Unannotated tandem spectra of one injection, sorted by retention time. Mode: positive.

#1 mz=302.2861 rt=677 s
103.075[11%]
104.089[31%]
131.112[22%]
132.102[87%]
150.102[7%]
158.135[14%]
173.103[13%]
176.136[9%]
183.106[22%]
201.142[100%]
202.138[45%]
228.248[10%]
246.271[18%]
285.245[27%]

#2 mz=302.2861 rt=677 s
103.064[13%]
104.107[32%]
131.106[22%]
132.100[86%]
150.118[7%]
158.150[13%]
173.111[14%]
176.135[9%]
183.142[19%]
201.173[100%]
202.129[43%]
228.223[8%]
246.249[15%]
285.216[24%]

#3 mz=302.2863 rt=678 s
103.107[15%]
104.085[36%]
131.129[25%]
132.091[100%]
150.072[9%]
158.132[16%]
173.078[12%]
176.177[10%]
183.137[21%]
201.153[99%]
202.136[44%]
228.242[9%]
246.228[17%]
285.264[17%]

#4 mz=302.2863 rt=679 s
103.098[15%]
104.101[34%]
131.102[27%]
132.096[100%]
150.086[9%]
158.145[17%]
173.123[12%]
176.148[14%]
183.139[21%]
201.163[84%]
202.145[39%]
228.219[7%]
246.267[17%]
285.259[9%]

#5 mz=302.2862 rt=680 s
90.072[4%]
103.144[15%]
104.097[32%]
131.133[26%]
132.110[100%]
150.100[9%]
158.154[16%]
173.118[10%]
176.166[12%]
183.194[17%]
201.165[74%]
202.174[35%]
228.263[7%]
285.321[6%]

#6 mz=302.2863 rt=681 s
103.094[15%]
104.079[37%]
131.110[27%]
132.076[100%]
150.089[8%]
158.125[16%]
173.124[9%]
176.131[11%]
183.118[14%]
201.122[71%]
202.154[35%]
228.205[8%]
246.255[12%]
284.321[6%]

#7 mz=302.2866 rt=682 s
103.107[14%]
104.094[36%]
131.122[27%]
132.096[100%]
150.112[10%]
158.141[18%]
173.130[11%]
176.169[11%]
183.152[14%]
201.152[83%]
202.168[39%]
228.226[6%]
246.280[15%]
284.342[12%]

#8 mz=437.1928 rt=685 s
231.294[1%]
243.242[3%]
259.144[3%]
303.233[100%]
304.191[4%]
377.318[4%]
391.353[3%]
393.429[1%]
401.334[2%]
405.321[5%]
407.345[11%]
409.349[2%]
418.459[2%]
419.322[9%]

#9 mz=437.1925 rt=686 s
159.128[2%]
243.215[3%]
259.186[3%]
303.186[100%]
304.271[4%]
377.290[4%]
379.323[2%]
391.391[3%]
393.313[2%]
401.275[2%]
405.349[3%]
407.252[9%]
409.259[2%]
419.289[9%]

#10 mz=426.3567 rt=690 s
144.106[9%]
149.130[11%]
157.027[13%]
227.136[13%]
241.148[17%]
247.265[36%]
255.180[27%]
265.285[54%]
269.212[30%]
283.215[40%]
297.256[35%]
311.292[27%]
325.236[11%]
367.352[100%]

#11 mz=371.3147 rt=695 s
111.120[14%]
129.101[50%]
147.078[38%]
223.071[5%]
241.187[36%]
259.242[100%]
311.050[11%]
326.395[2%]
329.314[2%]
339.183[10%]
343.171[4%]
352.714[2%]
353.375[4%]

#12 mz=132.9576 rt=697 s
88.084[4%]
89.002[94%]
90.093[2%]
91.062[6%]
101.060[100%]
105.085[20%]
115.044[2%]
119.100[2%]

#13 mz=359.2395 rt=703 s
185.101[36%]
247.103[6%]
285.145[7%]
299.099[100%]
303.227[16%]
309.359[6%]
313.290[13%]
315.293[15%]
316.269[9%]
317.201[5%]
323.357[9%]
327.372[38%]
331.402[8%]
341.354[74%]

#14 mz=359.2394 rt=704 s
185.126[36%]
269.329[8%]
285.235[7%]
297.330[9%]
298.368[7%]
299.091[100%]
303.330[17%]
313.275[25%]
314.374[7%]
315.246[10%]
316.158[8%]
327.291[44%]
331.355[13%]
341.349[75%]

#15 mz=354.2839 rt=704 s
103.141[100%]
163.173[2%]
175.131[87%]
322.204[1%]
335.376[1%]
337.217[23%]

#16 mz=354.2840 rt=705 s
103.136[100%]
119.152[1%]
175.166[82%]
322.265[1%]
337.367[22%]

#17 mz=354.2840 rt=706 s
103.111[100%]
119.088[1%]
175.112[82%]
322.013[2%]
337.319[21%]

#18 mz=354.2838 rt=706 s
103.115[100%]
119.064[2%]
163.121[1%]
175.077[86%]
322.250[1%]
335.133[1%]
336.322[4%]
337.286[23%]

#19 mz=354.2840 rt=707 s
103.126[100%]
119.114[1%]
163.133[1%]
175.157[88%]
337.198[26%]
338.038[1%]

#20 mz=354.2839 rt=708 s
103.114[100%]
119.104[1%]
163.136[2%]
175.162[87%]
309.304[1%]
322.247[1%]
337.329[22%]

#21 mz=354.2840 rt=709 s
103.096[100%]
119.143[1%]
163.111[2%]
175.125[92%]
309.186[1%]
322.234[1%]
337.182[26%]

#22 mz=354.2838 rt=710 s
103.128[100%]
119.109[1%]
175.097[86%]
324.828[1%]
335.320[1%]
336.366[3%]
337.345[22%]

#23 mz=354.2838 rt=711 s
103.143[100%]
119.068[1%]
175.114[90%]
309.270[1%]
322.195[1%]
337.369[23%]

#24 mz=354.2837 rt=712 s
103.128[100%]
119.150[1%]
163.166[2%]
175.072[87%]
267.017[1%]
321.976[1%]
335.174[1%]
337.317[23%]

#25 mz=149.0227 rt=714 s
67.099[2%]
85.106[3%]
91.095[2%]
103.133[2%]
105.132[4%]
106.091[2%]
117.015[100%]
119.013[18%]
121.116[77%]
127.161[1%]
128.955[2%]
131.144[13%]
135.126[2%]
145.120[4%]

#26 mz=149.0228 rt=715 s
84.988[4%]
105.103[4%]
107.136[15%]
117.039[100%]
119.061[17%]
120.157[1%]
121.083[77%]
122.056[6%]
131.870[3%]
134.117[2%]
145.070[1%]

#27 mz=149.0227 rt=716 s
67.091[1%]
79.095[2%]
81.103[4%]
85.030[2%]
107.140[18%]
117.043[100%]
119.090[18%]
120.058[4%]
121.065[94%]
122.042[1%]
129.035[3%]
130.061[2%]
131.117[6%]
133.166[8%]

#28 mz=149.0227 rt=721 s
58.078[2%]
81.108[4%]
85.015[3%]
93.050[19%]
107.133[15%]
111.915[4%]
116.947[100%]
119.094[28%]
119.991[2%]
121.012[84%]
122.097[3%]
128.170[3%]
131.086[8%]
135.068[2%]

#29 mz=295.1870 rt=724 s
183.035[63%]
223.069[5%]
232.892[100%]
238.177[7%]
249.314[6%]
251.129[10%]
262.255[5%]
263.209[21%]
264.236[9%]
265.164[16%]
266.260[5%]
267.250[5%]
277.219[64%]
280.270[5%]

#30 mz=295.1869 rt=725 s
183.060[100%]
199.186[3%]
218.913[4%]
222.783[5%]
232.891[84%]
234.012[6%]
237.287[5%]
245.310[5%]
251.315[6%]
259.133[7%]
265.235[13%]
267.318[6%]
277.306[50%]
280.317[3%]

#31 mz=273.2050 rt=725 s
111.074[4%]
129.063[5%]
143.069[73%]
161.060[100%]
215.213[3%]
216.105[1%]
217.202[2%]
227.268[2%]
228.149[3%]
229.147[3%]
230.133[3%]
241.132[19%]
243.215[1%]
255.257[3%]

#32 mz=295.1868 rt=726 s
183.085[96%]
193.175[3%]
199.160[3%]
211.204[2%]
218.971[4%]
222.985[5%]
232.904[100%]
251.122[8%]
253.227[4%]
265.294[15%]
277.235[56%]
279.281[7%]
280.276[3%]
281.320[3%]

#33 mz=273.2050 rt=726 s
111.072[3%]
129.061[6%]
143.075[71%]
161.097[100%]
215.177[1%]
227.237[2%]
228.258[2%]
229.243[3%]
230.162[2%]
231.287[1%]
240.272[1%]
241.211[14%]
255.313[2%]

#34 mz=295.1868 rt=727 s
183.090[100%]
185.171[5%]
193.157[5%]
219.006[4%]
223.048[5%]
232.913[98%]
233.904[6%]
251.237[8%]
253.265[4%]
263.259[21%]
264.308[6%]
267.289[6%]
277.331[41%]
280.265[4%]

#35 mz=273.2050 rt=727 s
111.060[4%]
129.032[4%]
143.050[77%]
161.064[100%]
215.206[1%]
227.195[1%]
228.184[2%]
229.250[2%]
230.203[2%]
241.150[17%]
243.159[1%]
255.145[3%]

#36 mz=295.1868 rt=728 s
149.094[3%]
183.048[76%]
223.098[4%]
232.893[100%]
233.889[5%]
241.299[3%]
249.107[3%]
251.109[9%]
253.241[3%]
259.252[3%]
265.228[16%]
267.258[8%]
279.259[3%]
280.254[4%]

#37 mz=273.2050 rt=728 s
111.077[3%]
129.099[7%]
143.060[78%]
161.072[100%]
215.207[2%]
227.216[2%]
228.143[4%]
229.254[2%]
230.225[2%]
241.110[17%]
244.210[1%]
246.026[1%]
255.137[2%]
259.195[1%]

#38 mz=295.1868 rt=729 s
183.007[82%]
218.995[6%]
232.850[100%]
233.887[7%]
245.269[4%]
251.075[12%]
259.179[5%]
263.118[16%]
265.217[12%]
266.198[4%]
267.211[8%]
277.285[16%]
279.192[4%]
286.012[4%]

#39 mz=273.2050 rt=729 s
111.141[3%]
129.043[6%]
143.057[65%]
161.045[100%]
162.195[1%]
214.199[1%]
215.227[2%]
227.185[1%]
228.156[3%]
229.173[3%]
230.106[3%]
241.171[16%]
243.090[2%]
255.117[5%]

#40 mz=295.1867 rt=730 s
183.052[63%]
219.007[3%]
232.901[100%]
233.996[7%]
235.107[2%]
251.174[5%]
252.254[4%]
253.301[6%]
259.042[4%]
264.214[7%]
265.214[15%]
267.290[4%]
277.211[24%]
279.283[6%]

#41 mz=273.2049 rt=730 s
111.023[3%]
129.053[5%]
143.065[72%]
161.054[100%]
161.837[1%]
215.137[2%]
227.153[2%]
228.227[3%]
229.244[3%]
230.186[2%]
241.190[17%]
242.166[1%]
243.184[2%]
255.266[4%]

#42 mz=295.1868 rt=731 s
183.083[100%]
219.019[4%]
232.912[93%]
234.052[5%]
249.252[7%]
250.201[4%]
251.115[6%]
253.304[4%]
263.311[15%]
265.223[13%]
266.246[5%]
267.182[8%]
280.245[5%]
286.696[4%]

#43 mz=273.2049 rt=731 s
111.135[4%]
129.068[7%]
143.052[72%]
161.077[100%]
215.239[2%]
216.192[2%]
217.141[2%]
228.223[3%]
229.157[3%]
230.291[5%]
241.178[12%]
242.185[1%]
243.258[3%]
245.282[2%]

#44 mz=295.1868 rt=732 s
183.147[70%]
184.094[3%]
218.942[4%]
232.912[100%]
233.969[6%]
249.257[5%]
251.231[5%]
252.292[3%]
254.292[5%]
263.215[11%]
264.170[6%]
265.223[10%]
267.269[4%]
277.275[12%]

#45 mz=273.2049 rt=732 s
111.039[4%]
129.126[6%]
143.055[71%]
161.054[100%]
215.269[2%]
227.223[4%]
228.130[3%]
229.155[3%]
230.171[3%]
241.179[18%]
242.186[3%]
243.089[3%]
255.269[2%]
264.077[2%]

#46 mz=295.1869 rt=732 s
183.090[57%]
218.936[4%]
232.940[100%]
233.889[5%]
250.293[5%]
251.165[7%]
252.204[7%]
253.302[4%]
262.302[5%]
263.317[18%]
265.294[7%]
267.212[4%]
277.248[28%]
280.236[4%]

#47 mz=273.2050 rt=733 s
111.093[4%]
129.022[6%]
143.063[74%]
161.043[100%]
215.096[4%]
227.211[3%]
228.213[4%]
229.264[3%]
230.108[4%]
231.164[3%]
241.119[20%]
242.107[2%]
243.005[3%]
255.144[3%]

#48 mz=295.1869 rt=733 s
183.034[50%]
232.900[100%]
233.976[5%]
238.273[3%]
249.272[3%]
251.169[5%]
252.192[4%]
263.214[12%]
264.318[8%]
265.320[8%]
266.236[3%]
267.197[5%]
277.272[20%]
279.293[6%]

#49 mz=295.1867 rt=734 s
183.073[42%]
219.075[7%]
232.902[100%]
233.896[5%]
237.240[3%]
238.278[4%]
239.184[3%]
250.127[3%]
251.174[9%]
252.227[4%]
264.272[6%]
265.225[12%]
267.209[4%]
280.306[5%]

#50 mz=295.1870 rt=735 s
183.071[34%]
219.048[5%]
232.880[100%]
233.915[7%]
250.142[7%]
251.057[9%]
252.243[4%]
259.297[3%]
263.292[12%]
264.221[6%]
265.175[9%]
267.141[4%]
277.251[20%]
280.302[3%]

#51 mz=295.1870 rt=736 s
183.117[32%]
219.007[4%]
232.918[100%]
234.019[7%]
238.267[3%]
249.202[4%]
251.096[8%]
252.187[4%]
263.302[15%]
264.309[9%]
265.179[10%]
267.241[4%]
277.299[23%]
280.248[4%]

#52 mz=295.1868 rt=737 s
183.034[25%]
218.919[7%]
232.878[100%]
233.913[7%]
238.192[5%]
250.109[4%]
250.995[8%]
262.240[4%]
263.306[11%]
264.301[8%]
265.091[8%]
277.237[21%]
278.330[6%]
280.205[5%]

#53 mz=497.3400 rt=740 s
185.195[5%]
258.279[1%]
419.432[1%]
478.477[58%]
479.331[100%]
480.309[2%]

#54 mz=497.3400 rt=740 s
185.137[4%]
258.238[1%]
478.696[100%]
479.587[66%]
480.337[1%]

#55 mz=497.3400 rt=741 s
184.237[100%]
185.097[5%]
258.166[1%]
479.339[53%]
479.987[2%]

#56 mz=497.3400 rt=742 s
185.073[3%]
478.656[100%]
479.390[24%]

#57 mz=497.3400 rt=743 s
184.127[31%]
185.101[3%]
478.667[100%]
479.418[27%]

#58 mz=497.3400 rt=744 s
184.113[100%]
185.083[9%]
258.209[2%]
479.410[74%]

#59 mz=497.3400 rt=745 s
185.120[3%]
258.206[1%]
478.657[100%]
479.486[49%]

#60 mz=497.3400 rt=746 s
184.115[100%]
185.085[9%]
258.193[2%]
479.376[92%]

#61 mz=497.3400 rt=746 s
184.107[100%]
185.072[9%]
258.219[2%]
479.341[91%]
480.013[4%]

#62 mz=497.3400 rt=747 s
184.087[24%]
185.075[2%]
478.553[100%]
479.341[27%]
479.973[1%]

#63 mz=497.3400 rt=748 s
185.082[9%]
258.166[2%]
313.375[1%]
419.403[1%]
479.323[100%]
479.982[4%]

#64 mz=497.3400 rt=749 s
184.144[46%]
185.067[2%]
478.653[100%]
479.387[22%]

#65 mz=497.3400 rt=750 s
184.117[100%]
185.092[9%]
258.211[2%]
479.424[90%]

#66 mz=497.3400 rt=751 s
184.101[27%]
185.068[2%]
478.570[100%]
479.343[27%]
479.955[1%]

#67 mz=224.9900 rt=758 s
165.084[2%]
167.050[11%]
168.160[36%]
179.074[2%]
180.215[4%]
181.025[46%]
182.104[1%]
193.087[5%]
194.928[21%]
196.960[100%]
197.912[2%]
207.154[6%]
210.181[3%]
211.083[2%]

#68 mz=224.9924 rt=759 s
165.138[2%]
167.130[11%]
168.184[40%]
179.224[2%]
181.002[44%]
182.087[3%]
183.051[2%]
193.151[4%]
194.997[19%]
197.007[100%]
198.056[3%]
207.220[3%]
210.182[3%]
211.199[2%]

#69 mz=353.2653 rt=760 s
261.251[27%]
293.117[71%]
294.214[28%]
295.358[18%]
296.300[24%]
297.310[27%]
308.262[41%]
309.261[65%]
310.332[47%]
311.277[17%]
321.364[78%]
323.077[100%]
325.038[70%]
337.178[27%]

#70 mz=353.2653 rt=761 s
281.292[12%]
293.062[39%]
297.346[18%]
308.273[16%]
309.267[25%]
310.330[36%]
311.277[22%]
320.308[43%]
321.291[50%]
323.171[60%]
325.132[57%]
334.380[16%]
335.317[100%]
336.382[53%]

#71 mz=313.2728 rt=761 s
97.132[14%]
103.122[6%]
111.150[6%]
123.156[29%]
125.167[7%]
137.160[15%]
139.154[4%]
151.165[7%]
165.177[6%]
187.154[4%]
221.263[8%]
239.263[44%]
257.319[100%]
281.329[11%]

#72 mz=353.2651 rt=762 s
279.322[19%]
283.254[15%]
293.099[100%]
295.272[33%]
297.323[26%]
307.231[27%]
308.298[18%]
309.163[25%]
310.357[23%]
311.183[17%]
321.296[69%]
323.174[64%]
325.197[39%]
334.833[36%]

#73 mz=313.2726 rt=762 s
93.119[3%]
117.152[6%]
123.157[62%]
125.153[15%]
131.163[4%]
137.163[36%]
139.167[8%]
151.156[16%]
165.192[16%]
187.178[5%]
239.291[100%]
263.253[3%]
281.321[25%]
285.052[3%]

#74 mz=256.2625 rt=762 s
83.110[9%]
95.121[7%]
100.098[8%]
102.126[100%]
111.133[6%]
116.140[44%]
130.169[24%]
135.137[6%]
144.144[16%]
158.161[17%]
172.180[15%]
186.181[16%]
200.198[15%]
226.210[7%]

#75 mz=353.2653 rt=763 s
293.194[100%]
294.675[37%]
297.318[60%]
301.064[20%]
311.221[40%]
317.388[42%]
319.682[29%]
320.389[41%]
321.280[69%]
323.013[57%]
325.079[31%]
329.394[25%]
335.354[99%]
336.413[40%]

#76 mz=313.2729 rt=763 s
97.130[13%]
103.141[5%]
123.155[28%]
151.176[9%]
159.135[2%]
165.164[8%]
173.225[3%]
187.237[2%]
201.197[2%]
221.279[8%]
237.286[2%]
239.270[42%]
257.284[100%]
281.276[10%]

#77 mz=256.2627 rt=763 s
88.124[100%]
93.093[5%]
95.121[5%]
102.137[97%]
114.135[5%]
116.146[43%]
135.162[5%]
144.148[16%]
158.158[18%]
186.229[19%]
200.202[16%]
225.217[5%]
226.149[6%]
238.250[7%]

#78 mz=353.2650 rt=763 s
175.204[10%]
189.216[9%]
273.183[11%]
293.054[27%]
307.281[25%]
309.337[26%]
310.384[21%]
311.171[24%]
323.031[34%]
325.084[17%]
326.363[11%]
335.363[100%]
341.166[18%]
349.324[9%]

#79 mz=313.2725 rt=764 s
95.108[39%]
103.105[5%]
109.146[36%]
111.117[7%]
123.143[27%]
125.141[8%]
137.157[14%]
139.156[3%]
151.153[7%]
187.196[3%]
221.230[8%]
239.263[38%]
257.282[100%]
281.323[10%]

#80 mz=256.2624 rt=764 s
88.095[100%]
95.104[6%]
97.127[10%]
100.082[10%]
102.114[97%]
116.111[43%]
130.133[20%]
135.099[7%]
144.103[16%]
149.175[5%]
172.190[17%]
186.162[20%]
214.196[11%]
226.168[7%]

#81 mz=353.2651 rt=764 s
255.320[24%]
293.261[22%]
294.328[19%]
297.154[41%]
307.291[25%]
308.320[18%]
309.176[33%]
310.321[25%]
311.321[19%]
320.756[51%]
323.120[60%]
325.208[58%]
335.400[100%]
344.684[28%]

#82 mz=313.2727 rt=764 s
95.099[36%]
103.134[5%]
109.125[35%]
123.144[28%]
125.130[7%]
137.137[14%]
139.149[3%]
151.157[9%]
187.157[4%]
221.245[10%]
239.269[43%]
257.303[100%]
281.315[10%]
295.271[3%]

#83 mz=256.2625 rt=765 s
74.088[6%]
85.104[7%]
88.094[100%]
97.104[10%]
116.116[44%]
130.166[21%]
144.163[15%]
158.156[13%]
172.141[14%]
186.180[15%]
214.217[12%]
226.162[8%]
238.232[6%]
241.284[5%]

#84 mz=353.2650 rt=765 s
279.253[26%]
289.264[24%]
291.307[37%]
293.234[89%]
297.241[41%]
305.232[22%]
309.111[29%]
311.217[42%]
317.306[21%]
320.180[39%]
322.931[100%]
325.189[92%]
336.404[41%]
341.034[38%]

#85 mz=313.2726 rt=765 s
95.120[37%]
97.112[13%]
103.103[4%]
109.135[32%]
111.142[6%]
123.154[27%]
125.148[7%]
137.161[14%]
151.193[7%]
165.210[7%]
221.230[9%]
239.246[40%]
257.320[100%]
281.289[14%]

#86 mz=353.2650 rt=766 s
185.122[14%]
199.187[16%]
279.182[16%]
293.163[66%]
297.191[29%]
307.341[12%]
309.323[30%]
319.657[16%]
321.285[33%]
323.254[43%]
324.361[17%]
325.226[32%]
335.401[100%]
338.239[21%]

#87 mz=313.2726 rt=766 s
95.132[88%]
109.149[85%]
123.154[50%]
137.148[30%]
151.165[20%]
165.166[16%]
173.120[7%]
187.241[10%]
201.232[6%]
221.241[22%]
239.284[100%]
263.249[6%]
269.294[6%]
281.275[27%]

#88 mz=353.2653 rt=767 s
279.282[15%]
293.138[100%]
297.252[36%]
307.297[32%]
308.304[21%]
309.244[43%]
310.130[16%]
311.241[14%]
321.324[26%]
323.100[64%]
324.034[18%]
325.164[29%]
334.289[22%]
336.403[42%]

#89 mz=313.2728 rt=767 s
95.112[39%]
97.120[13%]
103.136[5%]
109.113[37%]
111.129[7%]
123.113[25%]
125.141[6%]
137.140[16%]
151.142[8%]
165.165[7%]
221.205[9%]
239.220[44%]
257.290[100%]
281.273[14%]

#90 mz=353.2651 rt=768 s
269.296[32%]
280.966[48%]
293.274[92%]
297.279[51%]
307.180[64%]
308.265[68%]
309.287[47%]
311.085[59%]
317.668[36%]
321.270[72%]
322.346[38%]
323.150[100%]
325.248[45%]
334.356[57%]

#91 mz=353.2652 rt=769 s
293.065[37%]
294.257[14%]
297.221[25%]
307.325[21%]
308.240[22%]
309.231[31%]
310.240[24%]
311.172[25%]
321.350[21%]
323.037[100%]
324.202[26%]
325.068[52%]
334.371[27%]
335.416[59%]

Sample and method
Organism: Homo sapiens
Acquired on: LTQ Orbitrap Velos (Thermo Scientific)
Study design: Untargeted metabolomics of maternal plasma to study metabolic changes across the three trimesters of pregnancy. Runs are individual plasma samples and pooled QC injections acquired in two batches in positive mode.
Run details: material: maternal plasma
Data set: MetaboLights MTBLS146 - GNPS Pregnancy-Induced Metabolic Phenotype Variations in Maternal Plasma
